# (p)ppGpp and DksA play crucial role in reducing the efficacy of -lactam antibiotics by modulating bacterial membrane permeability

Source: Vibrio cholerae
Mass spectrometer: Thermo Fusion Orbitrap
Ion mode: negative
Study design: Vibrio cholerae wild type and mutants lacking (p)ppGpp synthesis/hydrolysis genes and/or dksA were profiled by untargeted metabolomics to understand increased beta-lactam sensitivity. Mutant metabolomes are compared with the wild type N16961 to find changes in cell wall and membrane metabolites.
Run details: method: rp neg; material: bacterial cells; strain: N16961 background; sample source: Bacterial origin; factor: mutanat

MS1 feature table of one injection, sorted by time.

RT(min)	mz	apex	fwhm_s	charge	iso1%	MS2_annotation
0.70	229.0120	1.6e6	9	1	5	C5H10O8P-
0.70	266.0049	1.2e6	5	-	-
0.70	171.0063	1.1e6	7	1	4
0.70	259.0226	1.1e6	9	1	6
0.70	102.0559	7.9e5	5	-	-
0.70	132.9462	7.7e5	7	-	-
0.70	168.9907	7.2e5	9	1	3
0.70	206.0015	6.7e5	5	-	-
0.70	160.8419	3.2e5	18	-	-
0.70	162.8390	2.9e5	18	-	-
0.70	134.9432	2.5e5	7	-	-
0.70	78.9589	2.5e5	9	-	-
0.70	257.8112	1.3e5	7	-	-
0.70	259.8083	1.3e5	7	-	-
0.70	168.0278	1.3e5	5	-	-
0.70	174.8395	1.3e5	5	-	-
0.70	172.8425	1.2e5	5	-	-
0.70	216.9285	1.2e5	7	-	-
0.70	289.0332	1.0e5	11	-	-
0.70	132.0301	6.6e4	9	-	-
0.70	142.9750	5.9e4	16	-	-
0.70	348.9708	5.6e4	5	-	-
0.70	323.9635	5.3e4	5	-	-
0.70	203.7991	5.1e4	11	-	-
0.70	176.8365	4.7e4	5	-	-
0.73	197.8080	5.0e6	12	1	2
0.73	195.8111	3.8e6	12	-	-
0.73	245.0433	3.3e6	7	1	7	C6H14O8P-
0.73	244.0229	1.1e6	5	-	-	C5H11NO8P-
0.73	215.0328	7.4e5	7	-	-
0.73	201.8020	5.3e5	11	-	-
0.73	194.9466	4.6e5	7	-	-
0.73	237.0617	4.4e5	7	-	-
0.73	300.0492	3.1e5	7	1	10
0.73	217.0299	2.5e5	7	-	-
0.73	193.8157	2.4e5	11	-	-
0.73	176.9359	2.2e5	7	-	-
0.73	313.0444	1.9e5	7	-	-
0.73	318.0597	1.8e5	5	-	-
0.73	326.9890	1.6e5	7	-	-
0.73	266.9678	1.1e5	7	-	-
0.73	356.9995	1.0e5	7	-	-
0.73	270.9109	9.8e4	5	-	-
0.73	152.9957	9.0e4	7	-	-
0.73	126.9049	8.9e4	7	-	-
0.73	196.8114	8.8e4	11	-	-
0.73	268.9835	8.6e4	7	-	-
0.73	306.8877	6.8e4	7	-	-
0.73	147.0427	6.7e4	7	-	-
0.73	211.0014	4.9e4	7	-	-
0.73	221.8345	4.9e4	9	-	-
0.73	358.0547	4.4e4	7	-	-
0.76	213.0170	6.9e5	7	-	-	C5H10O7P-
0.76	565.0481	2.3e5	14	1	17	Uridine diphosphate glucose, C15H24N2O17P2 [M-H]-
0.76	179.0561	1.3e5	7	-	-
0.76	185.0222	1.2e5	5	-	-
0.76	290.0996	1.2e5	5	-	-
0.79	377.0859	1.4e6	7	1	13
0.79	606.0747	1.3e6	11	-	-
0.79	256.0595	7.7e5	7	1	8
0.79	233.0780	6.9e5	7	-	-
0.79	177.0404	3.3e5	5	-	-	C6H9O6-
0.79	439.0860	1.6e5	7	-	-
0.79	435.0448	5.5e4	5	-	-
0.82	323.0288	2.1e6	7	1	11
0.82	322.0448	1.2e6	5	1	10
0.82	387.1146	9.6e5	7	1	14
0.82	341.1091	2.3e5	7	1	15
0.82	558.0646	2.2e5	7	1	17	C15H22N5O14P2-
0.82	460.2051	2.2e5	5	1	18	C18H30N5O9-
0.82	549.1676	1.6e5	5	-	-
0.82	105.0192	1.6e5	7	-	-
0.82	266.0884	1.6e5	7	-	-
0.82	247.0937	1.0e5	5	-	-
0.82	217.0831	8.0e4	5	-	-
0.82	220.0828	8.0e4	7	-	-
0.82	304.1153	5.8e4	5	-	-
0.82	421.0057	5.2e4	5	-	-
0.82	343.9951	5.2e4	11	-	-
0.82	119.0348	5.0e4	9	-	-
0.82	711.2206	4.8e4	5	-	-
0.82	149.0455	4.5e4	7	-	-
0.82	380.9874	4.1e4	7	-	-
0.82	482.1024	4.1e4	5	-	-
0.82	201.0881	3.8e4	5	-	-
0.85	205.8397	2.9e5	19	-	-
0.85	207.8368	2.8e5	19	-	-
0.85	87.0086	1.2e5	225	-	-
0.85	225.8974	9.1e4	99	-	-
0.85	209.8338	8.5e4	25	-	-
0.85	117.9285	6.3e4	30	-	-
0.85	161.8498	4.0e4	25	-	-
0.88	155.0097	3.0e5	7	-	-
0.88	190.9729	1.6e5	9	-	-
0.88	275.0887	7.0e4	9	-	-
0.88	192.9699	6.1e4	9	-	-
0.88	456.0663	4.6e4	5	-	-
0.91	133.0141	5.5e6	11	1	4	C4H5O5-
0.91	115.0035	4.6e5	11	1	4
0.91	338.9889	3.4e5	55	-	-	C6H13O12P2-
0.91	257.8792	2.7e5	9	1	4
0.91	289.0179	2.1e5	11	-	-
0.91	221.9025	1.6e5	12	1	3
0.91	96.9599	1.2e5	14	-	-
0.91	293.8559	9.7e4	9	-	-
0.91	295.8530	9.4e4	9	-	-
0.91	203.0822	5.0e4	16	-	-
0.91	252.9733	4.1e4	11	-	-
0.91	71.0137	3.9e4	11	-	-
0.94	257.8193	2.6e5	18	-	-
0.94	255.8222	2.6e5	18	-	-
0.94	259.8164	8.4e4	19	-	-
0.97	231.9316	1.7e5	19	1	4
0.97	201.0017	7.9e4	12	1	8
0.97	217.9919	7.1e4	12	-	-
0.97	232.9394	6.3e4	11	-	-
0.97	187.9415	4.8e4	14	-	-
1.00	457.0504	6.1e4	12	1	14
1.03	460.2052	1.2e5	9	1	20	C18H30N5O9-
1.05	112.9854	1.5e6	9	1	2
1.05	101.0242	5.7e4	25	-	-
1.08	116.9284	5.0e5	188	-	-
1.08	145.0141	7.5e4	14	-	-
1.08	146.9232	5.0e4	14	-	-
1.08	197.9024	3.8e4	99	-	-
1.11	192.9288	5.5e4	92	-	-
1.11	306.0499	4.2e4	9	-	-
1.11	242.0784	3.9e4	11	-	-
1.14	346.0560	1.5e6	16	1	11	C10H13N5O7P-
1.14	414.0435	8.4e4	11	1	12	C11H14N5NaO9P-
1.14	243.0624	6.4e4	11	1	9
1.14	134.0471	4.4e4	41	-	-
1.17	150.0420	1.0e6	7	1	6
1.17	362.0509	6.5e5	7	1	11
1.17	347.0400	3.2e5	9	1	12	Inosine-5'-monophosphate, C10H13N4O8P [M-H]-
1.17	247.0937	1.7e5	7	1	11	C9H15N2O6-
1.17	215.0674	7.7e4	12	-	-
1.17	115.9205	3.8e4	166	-	-
1.20	111.0198	2.5e6	9	1	4
1.20	96.9599	1.2e5	159	-	-
1.20	267.0723	7.9e4	9	-	-	C9H15O9-
1.26	89.0242	1.4e6	11	1	3
1.26	306.0767	4.3e5	14	1	10
1.26	157.0117	1.9e5	11	1	4
1.26	233.9469	1.0e5	11	-	-
1.26	213.8892	6.6e4	11	-	-
1.26	174.0019	6.1e4	11	-	-
1.26	328.0587	4.8e4	14	-	-
1.26	201.0381	4.6e4	7	-	-
1.26	215.8863	4.4e4	11	-	-
1.26	146.9829	3.9e4	11	-	-
1.32	678.0957	1.6e5	14	1	24	C20H30N3O19P2-
1.32	174.0407	7.5e4	19	1	6
1.38	189.8580	5.8e4	50	-	-
1.41	122.0246	1.2e6	11	1	7	C6H4NO2-
1.41	190.0121	2.3e5	9	1	8	C7H5NNaO4-
1.41	207.0023	1.4e5	9	1	6
1.41	312.9528	5.7e4	9	-	-
1.41	342.8776	5.4e4	9	-	-
1.41	282.8664	4.9e4	9	-	-
1.41	267.0389	4.8e4	9	-	-
1.41	292.8952	4.4e4	9	-	-
1.41	344.8747	4.0e4	9	-	-
1.41	284.8635	3.9e4	9	-	-
1.44	147.0297	3.1e5	12	1	6
1.44	362.0509	2.7e5	12	-	-
1.44	129.0192	7.2e4	14	1	9
1.50	146.9385	7.0e4	170	-	-
1.50	93.0077	4.6e4	50	-	-
1.50	132.8677	4.0e4	44	-	-
1.53	235.9262	5.3e5	175	1	3
1.53	214.8800	4.7e4	25	-	-
1.53	252.9164	4.4e4	172	-	-
1.53	82.9717	4.0e4	74	-	-
1.56	243.8995	8.2e4	14	-	-
1.56	146.9232	4.5e4	16	-	-
1.59	191.0197	6.1e5	16	1	7	Citric acid, C6H8O7 [M-H]-
1.59	289.9369	8.0e4	16	1	6
1.59	117.9285	5.6e4	48	-	-
1.62	207.9312	2.6e5	173	-	-
1.62	267.0723	5.1e4	12	-	-
1.64	101.0242	1.0e5	32	1	4
1.67	93.0077	4.1e4	12	-	-
1.73	178.9777	1.2e5	179	-	-
1.73	279.9538	3.8e4	12	-	-
1.76	135.0311	3.2e6	12	1	5	C5H3N4O-
1.76	128.0352	4.6e5	12	1	6
1.76	203.0187	1.6e5	12	1	7	C6H4N4NaO3-
1.76	206.9727	9.0e4	175	-	-
1.76	271.0063	7.3e4	12	1	9
1.76	136.0281	4.4e4	12	-	-
1.76	220.0089	4.0e4	12	-	-
1.88	285.9087	5.7e4	172	-	-
1.91	115.0035	8.9e5	11	1	4	C4H3O4-
1.91	182.9911	1.0e5	11	1	7
1.91	71.0137	6.4e4	11	-	-
1.91	199.9813	5.9e4	11	-	-
1.97	158.9784	4.3e4	62	-	-
2.00	145.9307	1.6e5	175	-	-
2.00	239.9031	7.8e4	172	-	-
2.00	243.8995	6.2e4	34	-	-
2.06	215.8685	7.0e4	67	-	-
2.06	132.8677	4.0e4	124	-	-
2.09	246.0174	2.3e5	9	1	8	C8H9NO6P-
2.09	190.9284	9.8e4	179	1	4
2.09	117.9285	4.5e4	7	1	8
2.15	330.0611	5.5e4	21	1	15	Deoxyadenosine monophosphate, C10H14N5O6P [M-H]-
2.18	117.0192	1.3e6	9	1	4
2.18	73.0293	1.0e5	9	-	-
2.18	185.0067	6.4e4	9	-	-
2.18	261.9419	5.8e4	9	-	-
2.18	206.9887	4.4e4	9	-	-
2.20	201.9969	4.8e4	9	-	-
2.20	204.0336	4.7e4	14	1	7
2.29	117.9285	4.3e4	16	-	-
2.29	217.8656	4.0e4	71	-	-
2.32	93.0077	4.8e4	30	-	-
2.35	96.9694	6.8e4	74	-	-
2.38	248.0541	5.6e4	11	1	11	C10H11NNaO5-
2.44	117.9285	3.8e4	27	-	-
2.47	306.0581	1.4e6	12	1	10
2.47	93.0077	4.3e4	9	-	-
2.50	243.0624	2.8e6	14	1	10
2.50	289.0679	2.3e6	14	1	11
2.50	279.0391	5.8e5	14	1	11
2.50	311.0498	2.3e5	14	1	10
2.50	387.9849	1.2e5	16	1	13
2.50	357.0553	6.0e4	12	1	13
2.53	379.0373	7.4e4	14	1	14
2.53	367.9272	5.1e4	16	1	11
2.68	256.9553	5.1e4	156	-	-
2.71	275.0100	4.4e4	9	-	-
2.74	146.9658	8.0e5	81	-	-
2.79	75.0086	2.6e5	177	-	-
2.88	243.8995	4.1e4	50	-	-
2.94	93.0077	4.7e4	28	-	-
2.94	133.0505	4.1e4	9	-	-
2.97	257.0780	1.7e5	16	1	11	C10H13N2O6-
2.97	267.0481	4.8e4	16	1	10
2.97	321.0495	4.1e4	21	-	-	C10H14N2O8P-
3.09	611.1451	1.3e5	14	1	25
3.09	93.0077	4.5e4	27	-	-
3.27	102.9566	4.4e4	14	-	-
3.36	207.8367	5.4e4	78	-	-
3.36	219.8454	5.0e4	83	-	-
3.38	205.8397	6.4e4	78	-	-
3.38	101.0242	4.3e4	88	-	-
3.41	145.0505	1.2e5	9	1	8
3.44	102.9566	4.6e4	9	-	-
3.56	282.0846	4.4e5	7	1	10
3.56	350.0720	6.0e4	7	-	-	C11H13N5NaO7-
3.56	345.0802	4.0e4	7	-	-
3.59	265.8511	5.0e4	83	-	-
3.62	273.0730	1.4e5	7	1	8
3.62	227.0674	6.1e4	7	-	-
3.62	102.9566	5.1e4	16	-	-
3.62	290.0632	4.4e4	7	-	-	C9H12N3O8-
3.65	678.0958	5.1e4	32	1	25
3.68	129.9756	1.2e5	127	-	-
3.68	96.9694	4.7e4	28	-	-
3.71	378.0979	9.8e4	9	1	14
3.71	180.9731	4.7e4	88	-	-
3.77	145.0505	8.8e5	7	1	6
3.77	524.6265	2.2e5	12	2	39
3.77	213.0381	1.0e5	7	-	-
3.77	187.8610	1.0e5	81	-	-
3.77	394.0659	6.8e4	9	1	11
3.77	115.0399	6.6e4	11	-	-
3.77	160.8419	6.5e4	80	-	-
3.77	189.8580	6.3e4	81	-	-
3.77	259.1301	5.1e4	7	-	-
3.80	146.9385	6.0e4	11	-	-
3.80	162.8390	5.7e4	39	-	-
3.83	174.9560	1.8e5	173	-	-
3.83	158.9784	5.2e4	113	-	-
3.83	102.9566	4.5e4	7	-	-
3.83	119.9468	4.2e4	60	-	-
3.83	248.9606	4.1e4	83	-	-
3.86	312.0951	4.9e5	5	-	-
3.86	329.0852	1.3e5	5	-	-
3.86	134.0471	5.8e4	30	-	-
3.89	245.1144	1.9e5	7	-	-	Val-Glu, C10H18N2O5 [M-H]-
3.89	147.0661	1.5e5	7	-	-
3.89	352.0512	1.1e5	7	-	-
3.89	403.0484	8.5e4	9	-	-
3.89	325.0323	7.5e4	7	-	-
3.92	267.0737	1.8e7	7	1	11
3.92	535.1545	1.9e6	5	1	22	C20H23N8O10-
3.92	330.0693	9.4e5	9	1	11	C10H12N5O8-
3.92	335.0611	7.1e5	9	1	12
3.92	303.0503	4.0e5	7	-	-
3.92	268.0711	2.1e5	7	1	9
3.92	598.1504	1.0e5	5	-	-
3.92	135.0310	8.7e4	5	-	-
3.92	313.0792	6.8e4	5	-	-
3.94	282.0845	8.8e6	9	1	11
3.94	550.1654	1.4e6	7	1	20
3.94	328.0900	6.3e5	9	1	14	C11H14N5O7-
3.94	611.1816	5.8e5	5	-	-	C21H27N10O12-
3.94	596.1709	4.0e5	7	1	21
3.94	628.1721	1.6e5	5	-	-
3.94	572.1473	1.6e5	7	-	-
3.94	613.1611	1.5e5	7	-	-
3.94	283.0817	1.4e5	7	1	7
3.94	586.1421	1.4e5	7	-	-
3.94	150.0420	6.4e4	7	-	-
3.97	350.0719	5.2e5	7	1	12
3.97	345.0801	3.9e5	9	1	10
3.97	318.0611	2.8e5	9	-	-
3.97	601.1530	1.7e5	7	1	22	C20H26ClN10O10-
3.97	587.1583	9.6e4	7	-	-
3.97	320.0582	8.0e4	9	-	-
3.97	427.0069	7.5e4	7	1	17
3.97	367.0621	5.5e4	7	-	-
3.97	340.0431	4.7e4	7	-	-
4.00	418.0594	7.2e4	7	-	-
4.03	438.5841	5.3e5	16	2	31
4.03	96.9599	5.4e4	32	-	-
4.06	235.9262	3.4e5	149	1	4
4.06	373.1002	1.6e5	7	-	-
4.06	111.0198	5.0e4	39	-	-
4.06	265.8511	4.3e4	27	-	-
4.09	219.8454	5.4e4	97	-	-
4.09	93.0077	5.0e4	57	-	-
4.09	102.9566	4.9e4	27	-	-
4.09	215.8685	4.5e4	25	-	-
4.09	203.0561	3.8e4	7	-	-
4.12	251.0787	5.8e5	5	-	-
4.12	266.0897	2.9e5	7	-	-	C10H12N5O4-
4.12	207.9312	1.3e5	90	-	-
4.12	319.0661	6.2e4	9	-	-	C11H12N4NaO6-
4.15	303.0835	1.5e5	5	-	-	C11H15N2O8-
4.15	257.0781	1.4e5	5	-	-
4.15	374.0873	1.1e5	7	-	-	C12H17N5O7P-
4.15	320.0738	6.6e4	5	-	-
4.18	190.9284	9.6e4	305	-	-
4.18	239.9031	4.9e4	163	-	-
4.24	588.6561	1.4e5	9	2	54
4.24	111.0198	5.0e4	7	-	-
4.24	285.9087	3.9e4	117	-	-
4.27	244.0828	9.5e4	7	-	-	C10H14NO6-
4.27	115.9205	4.2e4	28	-	-
4.30	351.0560	1.8e5	7	-	-
4.30	187.8609	8.8e4	57	1	5
4.30	257.8193	7.5e4	25	-	-
4.33	595.6639	1.9e6	9	2	50
4.33	283.0686	1.7e6	7	1	11
4.33	261.0553	3.0e5	7	1	9	C9H13N2O5S-
4.33	606.6549	1.6e5	9	2	50
4.33	622.1196	1.5e5	9	2	64
4.33	806.3433	7.9e4	7	1	39
4.33	368.0462	6.5e4	7	-	-
4.33	255.8222	6.3e4	27	-	-
4.36	162.8390	6.5e4	87	-	-
4.39	274.0935	4.5e6	7	1	12	C11H16NO7-
4.39	342.0808	3.3e5	5	1	12	C12H17NNaO9-
4.39	359.0710	7.4e4	5	-	-
4.39	310.0701	6.7e4	7	-	-
4.39	410.0683	6.3e4	5	-	-
4.39	332.0521	4.3e4	7	-	-
4.39	419.0158	4.2e4	7	-	-
4.42	337.0891	3.8e5	5	-	-
4.42	735.3060	5.8e4	7	-	-
4.45	96.9694	4.3e4	195	-	-
4.48	303.0836	2.1e5	5	-	-
4.48	165.0321	5.0e4	7	-	-	C5H10O4P-
4.48	101.0242	3.8e4	28	-	-
4.51	102.9566	5.2e4	9	-	-
4.54	119.9468	5.1e4	42	-	-
4.54	96.9599	4.0e4	16	-	-
4.56	287.0886	2.4e5	7	-	-	C11H15N2O7-
4.56	304.0788	1.2e5	7	-	-
4.56	382.5506	5.3e4	21	2	24
4.56	286.1774	4.2e4	5	-	-
4.56	131.0348	4.0e4	9	-	-
4.59	806.3430	2.5e5	7	1	36
4.59	296.1002	6.6e4	9	-	-
4.62	87.0086	8.6e4	121	-	-
4.62	217.1194	4.9e4	7	-	-
4.65	111.0198	4.8e4	65	-	-
4.68	523.1685	1.6e5	7	1	25	C22H27N4O11-
4.68	206.9727	7.6e4	32	-	-
4.68	93.0077	5.5e4	35	-	-
4.74	646.2581	1.9e5	7	-	-
4.77	259.1301	1.0e5	12	1	11
4.77	258.1461	6.2e4	7	-	-
4.77	633.2167	4.1e4	7	1	37
4.83	686.1420	1.0e5	7	-	-	C21H34N7O13P2S-
4.86	146.9385	6.1e4	106	-	-
4.86	115.9205	5.1e4	37	-	-
4.89	357.0893	7.2e4	5	-	-
4.92	218.1034	2.6e5	5	-	-
4.95	185.0455	6.1e5	5	1	9	C8H9O5-
4.95	141.0556	4.0e5	7	-	-	C7H9O3-
4.95	97.0657	2.8e5	5	-	-
4.95	207.0275	1.7e5	5	-	-
4.95	231.1351	1.2e5	7	-	-	C10H19N2O4-
4.95	495.1016	8.3e4	7	2	43
4.95	275.0152	5.9e4	5	-	-
4.98	160.8419	7.5e4	59	-	-
